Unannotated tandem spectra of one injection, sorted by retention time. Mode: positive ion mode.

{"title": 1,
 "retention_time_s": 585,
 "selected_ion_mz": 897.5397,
 "mz": [897.5408],
 "ab": [100]}

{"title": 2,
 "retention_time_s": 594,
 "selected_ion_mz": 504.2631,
 "mz": [406.2392, 486.2511, 487.2545, 488.2947, 504.2627],
 "ab": [4, 19, 5, 3, 100]}

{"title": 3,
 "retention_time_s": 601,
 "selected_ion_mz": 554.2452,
 "mz": [148.0062, 536.2343, 537.2368, 554.2451],
 "ab": [5, 17, 5, 100]}

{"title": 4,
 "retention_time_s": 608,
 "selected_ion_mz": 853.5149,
 "mz": [836.4880, 853.5153],
 "ab": [2, 100]}

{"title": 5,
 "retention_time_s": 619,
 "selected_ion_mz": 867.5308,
 "mz": [415.2291, 514.2978, 688.4402, 850.5107, 851.5079, 865.5206, 867.5312],
 "ab": [1, 2, 1, 1, 1, 1, 100]}

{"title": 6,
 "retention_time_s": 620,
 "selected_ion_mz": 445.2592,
 "mz": [198.1857, 319.2413, 337.2536, 355.2622, 412.2842, 430.2956, 431.2986, 433.2448, 433.2814, 433.7391, 434.2459, 442.2499, 442.7539, 445.2597],
 "ab": [13, 12, 38, 31, 40, 45, 17, 44, 12, 33, 13, 100, 40, 39]}

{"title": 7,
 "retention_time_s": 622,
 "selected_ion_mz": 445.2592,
 "mz": [337.2549, 348.2267, 355.2636, 412.2870, 424.7279, 430.2940, 433.2444, 433.7404, 434.2419, 434.7486, 442.2509, 442.7507, 443.2529, 445.2594],
 "ab": [6, 5, 7, 6, 7, 5, 22, 15, 11, 9, 100, 33, 23, 51]}

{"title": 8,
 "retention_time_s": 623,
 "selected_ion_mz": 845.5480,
 "mz": [197.1294, 198.1874, 225.1253, 226.1802, 227.1853, 228.1352, 240.1965, 242.1508, 251.1765, 338.1828, 341.2151, 352.1974, 353.1814, 354.2386, 355.2416, 356.1920, 361.2274, 368.2534, 370.2084, 371.2111, 439.3266, 453.3099, 467.3217, 468.3246, 469.2768, 492.3193, 595.3760, 694.4489],
 "ab": [8, 8, 7, 39, 9, 13, 7, 23, 6, 9, 9, 7, 19, 100, 23, 14, 9, 17, 37, 10, 10, 12, 40, 13, 7, 6, 6, 10]}

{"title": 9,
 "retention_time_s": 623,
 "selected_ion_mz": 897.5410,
 "mz": [226.9535, 865.5151, 866.5200, 867.5203, 879.5343, 880.5358, 897.5420],
 "ab": [5, 42, 21, 6, 3, 3, 100]}

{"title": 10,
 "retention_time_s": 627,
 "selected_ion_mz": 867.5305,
 "mz": [158.9646, 851.5142, 865.5119, 867.5311],
 "ab": [1, 1, 2, 100]}

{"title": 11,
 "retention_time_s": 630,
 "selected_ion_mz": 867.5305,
 "mz": [200.9532, 865.5083, 867.5294],
 "ab": [3, 5, 100]}

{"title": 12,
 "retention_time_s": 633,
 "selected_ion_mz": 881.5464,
 "mz": [158.9659, 415.2303, 528.3155, 864.5297, 879.5348, 881.5462],
 "ab": [1, 1, 1, 1, 1, 100]}

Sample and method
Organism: Streptomyces
Acquired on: Bruker maXis ESI Quadrupole TOF
Extract: methanol, solid phase extraction
Medium: YPM agar
Material: agar culture extract
